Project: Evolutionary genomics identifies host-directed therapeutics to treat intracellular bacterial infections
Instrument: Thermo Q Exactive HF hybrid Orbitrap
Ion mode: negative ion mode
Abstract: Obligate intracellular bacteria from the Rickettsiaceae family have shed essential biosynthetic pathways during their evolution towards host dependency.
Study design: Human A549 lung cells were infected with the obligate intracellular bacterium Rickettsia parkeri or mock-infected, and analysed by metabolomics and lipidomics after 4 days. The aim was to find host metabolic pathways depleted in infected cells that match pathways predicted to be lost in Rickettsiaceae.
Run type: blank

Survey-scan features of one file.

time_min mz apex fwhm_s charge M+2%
7.68 89.0245 1.8e6 32 - -
7.68 188.0838 1.5e6 11 1 4
7.68 256.0712 7.2e5 11 1 6
7.69 316.9478 3.6e6 9 - -
7.69 248.9605 3.4e6 10 1 -
7.70 180.9730 1.4e6 12 1 2
7.71 520.9103 1.9e6 8 1 -
7.72 112.9856 1.9e7 11 - -
7.72 384.9355 2.8e6 9 - -
7.72 452.9230 2.4e6 8 1 -
7.72 588.8980 1.6e6 7 1 -
7.74 656.8857 9.9e5 6 1 3
7.74 91.0037 1.1e7 3 - -
7.74 89.0244 1.8e6 7 - -
7.81 133.0666 9.4e5 10 1 -
7.84 61.9883 8.4e5 2 - -
7.84 132.8678 6.9e5 16 - -
7.85 91.0037 1.1e7 6 - -
7.88 146.9659 1.1e6 11 - -
7.88 61.9883 1.9e6 2 - -
7.90 146.9386 7.5e5 13 1 -
7.91 91.0037 1.1e7 3 - -
7.92 190.9285 1.8e6 15 - -
7.95 91.0037 1.0e7 2 - -
7.98 61.9882 1.7e6 2 - -
7.99 61.9883 1.9e6 2 - -
8.00 237.0915 4.0e6 3 1 4
8.01 91.0037 9.7e6 2 - -
8.02 61.9883 1.9e6 3 - -
8.03 146.9659 9.0e5 3 - -
8.06 91.0037 1.2e7 7 - -
8.06 148.0552 1.3e6 2 - -
8.07 130.0447 7.1e5 5 - -
8.08 277.9927 2.4e6 4 1 2
8.08 328.0483 5.8e5 4 - -
8.09 140.9860 7.6e5 4 - -
8.09 173.9816 6.2e5 4 - -
8.09 91.0592 2.0e6 4 1 -
8.10 236.9895 3.4e6 6 1 1
8.10 100.9336 5.9e5 64 - -
8.11 154.9656 3.0e6 3 1 4
8.11 61.9882 4.5e6 6 - -
8.12 231.9317 2.0e7 7 - -
8.12 187.9418 2.6e6 7 - -
8.12 116.9285 2.2e6 43 - -
8.12 232.9314 2.1e6 7 1 2
8.12 229.9372 1.0e6 7 1 12
8.16 146.9659 1.1e6 14 - -
8.17 91.0037 1.2e7 7 - -
8.22 61.9883 1.8e6 3 - -
8.24 170.9911 1.7e6 5 - -
8.27 91.0037 1.2e7 3 - -
8.28 91.0038 1.1e7 1 - -
8.29 138.9706 1.1e6 2 1 4
8.31 91.0037 1.0e7 1 - -
8.33 61.9883 1.9e6 2 - -
8.37 91.0037 9.7e6 1 - -
8.38 61.9883 1.9e6 3 - -
8.40 61.9883 1.9e6 2 - -
8.40 91.0037 1.1e7 3 - -
8.44 387.1147 1.1e6 3 1 3
8.45 91.0037 1.2e7 3 - -
8.46 91.0038 1.1e7 1 - -
8.47 61.9883 1.9e6 6 - -
8.47 146.9659 1.2e6 11 - -
8.49 91.0037 1.2e7 2 - -
8.54 240.0763 9.6e5 2 1 5
8.54 172.0889 9.0e6 3 1 4
8.54 171.0826 7.0e5 2 - -
8.55 187.9418 1.4e6 11 - -
8.55 232.9313 1.1e6 11 1 1
8.56 61.9882 1.6e6 3 - -
8.56 131.0763 1.1e6 2 - -
8.56 323.1892 8.7e5 3 1 -
8.57 150.0931 9.0e7 2 - -
8.58 149.0870 1.1e7 4 - -
8.58 323.1758 3.6e6 5 1 2
8.58 131.0763 1.9e6 2 - -
8.58 300.1875 1.6e6 3 - -
8.58 506.2136 1.2e6 5 1 -
8.58 132.0826 1.0e6 3 - -
8.58 132.0604 1.0e6 3 - -
8.58 322.1694 6.1e5 5 - -
8.59 91.0037 1.3e7 4 - -
8.59 301.1938 1.1e7 3 1 2
8.59 151.0964 6.9e6 4 1 -
8.59 151.0903 8.8e5 3 1 -
8.60 150.0584 1.7e6 3 1 -
8.60 150.1261 1.6e6 2 1 -
8.60 150.0988 8.2e5 4 - -
8.60 150.1002 7.5e5 4 - -
8.61 337.0269 1.0e6 6 1 -
8.61 61.9882 1.5e6 2 - -
8.62 218.0806 1.2e6 7 - -
8.63 401.1186 7.1e5 6 - -
8.64 91.0037 1.3e7 4 - -
8.64 231.9316 1.1e7 11 - -
8.64 61.9882 2.2e6 4 - -
8.65 280.1366 1.0e6 3 1 -
8.65 104.0353 7.5e5 3 - -
8.66 107.0541 1.6e7 3 1 1
8.66 247.9822 1.1e6 3 - -
8.67 237.0975 1.1e6 3 1 -
8.67 175.0415 1.0e6 4 1 -
8.67 146.9659 9.9e5 5 - -
8.71 190.9285 1.1e6 5 - -
8.72 138.9848 2.9e6 2 - -
8.72 61.9883 1.9e6 2 - -
8.74 138.9848 6.7e6 2 1 1
8.74 94.9950 1.0e6 3 - -
8.76 149.0646 9.8e7 4 1 1
8.76 91.0037 1.3e7 5 - -
8.76 150.0679 5.4e6 4 - -
8.76 151.0770 5.0e6 3 1 -
8.76 148.0585 4.3e6 3 - -
8.76 321.1186 3.8e6 4 1 2
8.76 131.0540 1.9e6 4 1 -
8.76 299.1367 1.3e6 3 1 -
8.76 130.0477 1.2e6 4 - -
8.77 105.0748 3.9e6 4 1 -
8.77 353.0560 2.2e6 4 1 13
8.78 289.9928 1.2e6 5 1 -
8.78 191.0197 8.4e5 4 1 -
8.78 248.9897 8.1e5 8 - -
8.82 217.0521 6.6e5 7 1 -
8.83 61.9882 1.6e6 2 - -
8.85 91.0037 1.1e7 2 - -
8.87 61.9883 1.9e6 3 - -
8.91 61.9883 1.8e6 1 - -
8.94 146.9659 1.1e6 7 - -
8.97 91.0037 1.1e7 4 - -
8.97 146.9659 1.2e6 2 - -
8.97 61.9883 1.7e6 2 - -
8.99 61.9883 1.8e6 2 - -
8.99 150.0932 5.9e5 1 - -
9.01 91.0037 1.1e7 4 - -
9.02 61.9882 1.9e6 5 - -
9.02 146.9659 1.2e6 5 - -
9.08 91.0037 1.0e7 1 - -
9.08 146.9659 1.4e6 5 - -
9.09 61.9883 1.8e6 2 - -
9.10 91.0037 1.1e7 2 - -
9.10 61.9882 1.7e6 2 - -
9.12 91.0037 1.1e7 2 - -
9.16 91.0037 1.0e7 2 - -
9.16 61.9883 1.8e6 1 - -
9.16 146.9659 1.3e6 2 - -
9.20 91.0037 1.1e7 4 - -
9.21 146.9659 1.3e6 4 - -
9.23 61.9883 1.8e6 2 - -
9.25 91.0037 1.1e7 2 - -
9.25 61.9883 1.8e6 1 - -
9.27 61.9883 1.8e6 3 - -
9.29 61.9882 1.5e6 1 - -
9.30 91.0037 1.1e7 3 - -
9.30 61.9883 1.8e6 1 - -
9.30 146.9659 1.3e6 5 - -
9.31 61.9883 1.8e6 1 - -
9.33 91.0037 1.0e7 2 - -
9.34 61.9883 1.8e6 2 - -
9.38 91.0037 1.0e7 2 - -
9.38 61.9883 1.7e6 1 - -
9.38 89.0245 1.2e6 1 - -
9.38 146.9659 1.2e6 2 - -
9.39 91.0037 1.1e7 2 - -
9.39 112.9857 3.8e6 1 - -
9.40 61.9883 1.7e6 1 - -
9.43 61.9883 1.9e6 2 - -
9.43 146.9386 6.3e5 40 - -
9.45 61.9883 1.8e6 3 - -
9.45 146.9659 1.5e6 3 - -
9.45 91.0038 9.6e6 2 - -
9.48 91.0037 1.2e7 4 - -
9.48 180.1483 1.1e7 3 1 -
9.48 179.1421 1.4e6 3 - -
9.48 138.1265 7.8e5 2 1 -
9.49 361.3041 6.7e5 3 1 -
9.49 248.1358 9.1e5 4 - -
9.50 138.1265 7.3e5 2 1 -
9.50 89.0245 1.5e6 9 - -
9.51 61.9883 1.5e6 1 - -
9.53 61.9883 1.5e6 1 - -
9.54 146.9659 1.1e6 5 - -
9.56 231.9317 2.1e6 5 - -
9.56 91.0037 1.1e7 4 - -
9.58 61.9883 1.9e6 5 - -
9.59 91.0037 1.0e7 4 - -
9.60 146.9659 1.3e6 2 - -
9.66 61.9883 1.7e6 2 - -
9.66 146.9659 1.3e6 5 - -
9.66 91.0037 1.1e7 3 - -
9.69 146.9386 7.1e5 10 - -
9.74 61.9883 1.7e6 2 - -
9.75 91.0038 1.0e7 1 - -
9.76 91.0037 1.1e7 2 - -
9.77 89.0245 1.4e6 1 - -
9.78 146.9659 1.2e6 3 - -
9.78 61.9883 1.7e6 1 - -
9.80 91.0038 1.0e7 1 - -
9.80 61.9883 1.6e6 2 - -
